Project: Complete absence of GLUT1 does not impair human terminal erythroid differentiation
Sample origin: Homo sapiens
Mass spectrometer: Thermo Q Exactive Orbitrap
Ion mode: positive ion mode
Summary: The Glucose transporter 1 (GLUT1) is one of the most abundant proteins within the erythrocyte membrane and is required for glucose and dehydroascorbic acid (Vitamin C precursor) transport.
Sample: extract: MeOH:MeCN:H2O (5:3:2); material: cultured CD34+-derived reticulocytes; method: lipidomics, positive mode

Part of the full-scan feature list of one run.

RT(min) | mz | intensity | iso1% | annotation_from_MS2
0.23 | 261.0877 | 1.8e8 | 8 | C8H18N2O4S [M+Na]+
0.23 | 283.0697 | 8.6e7 | 8 |
0.23 | 204.1229 | 3.0e7 | - | C9H18NO4+
0.23 | 162.1123 | 2.4e7 | - | C7H16NO3+
0.23 | 241.1543 | 2.1e7 | - |
0.23 | 132.0767 | 1.7e7 | - | C4H10N3O2+
0.23 | 341.0283 | 1.4e7 | - |
0.23 | 229.1545 | 1.0e7 | - |
0.23 | 146.1174 | 9.6e6 | - |
0.23 | 521.1683 | 7.2e6 | - |
0.23 | 302.1142 | 5.9e6 | - |
0.23 | 543.1502 | 5.6e6 | - |
0.23 | 343.0252 | 5.0e6 | - |
0.23 | 352.0545 | 3.4e6 | - |
0.23 | 374.0367 | 3.0e6 | - |
0.23 | 537.1424 | 2.9e6 | - |
0.23 | 324.0963 | 2.3e6 | - |
0.23 | 365.1050 | 2.3e6 | - |
0.23 | 354.1688 | 1.2e6 | - |
0.23 | 403.0287 | 1.2e6 | - |
0.23 | 169.0583 | 1.2e6 | - |
0.23 | 346.0470 | 9.8e5 | - |
0.23 | 192.0241 | 7.3e5 | - |
0.25 | 277.0617 | 1.3e8 | 9 |
0.25 | 299.0437 | 6.7e7 | 8 | C8H17KN2NaO4S+
0.25 | 202.1800 | 6.3e7 | 13 |
0.25 | 203.0525 | 1.0e7 | - |
0.25 | 219.0265 | 9.1e6 | 7 |
0.25 | 217.1047 | 4.7e6 | - |
0.25 | 430.9350 | 3.0e6 | - |
0.25 | 236.8835 | 3.0e6 | - |
0.25 | 372.9763 | 2.8e6 | - |
0.25 | 191.0403 | 2.6e6 | - |
0.25 | 164.9300 | 2.2e6 | - |
0.25 | 432.9320 | 2.2e6 | - |
0.25 | 238.8807 | 2.1e6 | - |
0.25 | 374.9734 | 1.7e6 | - |
0.25 | 192.1594 | 1.7e6 | - |
0.25 | 220.9095 | 1.7e6 | - |
0.25 | 207.0142 | 1.4e6 | - |
0.25 | 423.0313 | 1.4e6 | - |
0.25 | 154.0587 | 1.1e6 | - |
0.25 | 368.0288 | 1.1e6 | - |
0.25 | 357.2491 | 1.1e6 | - |
0.25 | 136.0482 | 8.3e5 | - |
0.25 | 496.9641 | 7.7e5 | - |
0.25 | 135.0029 | 7.6e5 | - |
0.25 | 164.0293 | 4.7e5 | - |
0.25 | 150.0138 | 3.7e5 | - |
0.25 | 177.1398 | 3.4e5 | - |
0.25 | 265.1113 | 2.9e5 | - |
0.27 | 315.0176 | 1.6e7 | 7 |
0.27 | 260.9280 | 9.3e6 | - |
0.27 | 365.0731 | 6.0e6 | - |
0.27 | 244.9540 | 5.8e6 | - |
0.27 | 262.9252 | 3.5e6 | - |
0.27 | 252.8573 | 2.0e6 | - |
0.27 | 280.0919 | 1.9e6 | - |
0.27 | 246.9511 | 1.9e6 | - |
0.27 | 296.0660 | 1.7e6 | - |
0.27 | 439.0056 | 1.7e6 | - |
0.27 | 268.8312 | 1.6e6 | - |
0.27 | 270.8285 | 1.4e6 | - |
0.27 | 233.0786 | 1.4e6 | - |
0.27 | 454.9795 | 1.3e6 | - |
0.27 | 225.0345 | 1.3e6 | - |
0.27 | 498.8669 | 1.2e6 | - |
0.27 | 408.9603 | 1.2e6 | - |
0.27 | 482.8930 | 1.1e6 | - |
0.27 | 321.1309 | 1.0e6 | - |
0.27 | 400.8896 | 1.0e6 | - |
0.27 | 575.0985 | 1.0e6 | - |
0.27 | 585.2884 | 1.0e6 | - |
0.27 | 541.2621 | 9.9e5 | - |
0.27 | 497.2358 | 9.9e5 | - |
0.27 | 416.8636 | 9.6e5 | - |
0.27 | 629.3143 | 9.5e5 | - |
0.27 | 418.8607 | 8.9e5 | - |
0.27 | 176.0407 | 8.5e5 | - |
0.27 | 156.0421 | 8.5e5 | - |
0.27 | 173.0785 | 8.1e5 | - |
0.27 | 484.8897 | 8.0e5 | - |
0.27 | 673.3408 | 7.8e5 | - |
0.27 | 453.2096 | 7.8e5 | - |
0.27 | 409.1835 | 7.5e5 | - |
0.27 | 135.9772 | 7.0e5 | - |
0.27 | 456.9765 | 6.7e5 | - |
0.27 | 717.3662 | 6.6e5 | - |
0.27 | 505.0348 | 6.5e5 | - |
0.27 | 402.8866 | 6.4e5 | - |
0.27 | 192.0146 | 6.2e5 | - |
0.27 | 134.0189 | 6.2e5 | - |
0.27 | 441.0025 | 6.1e5 | - |
0.27 | 149.9928 | 5.9e5 | - |
0.27 | 275.9389 | 5.7e5 | - |
0.27 | 334.8604 | 4.8e5 | - |
0.27 | 594.9415 | 4.8e5 | - |
0.27 | 291.9130 | 4.5e5 | - |
0.27 | 272.8257 | 4.5e5 | - |
0.27 | 326.9569 | 3.8e5 | - |
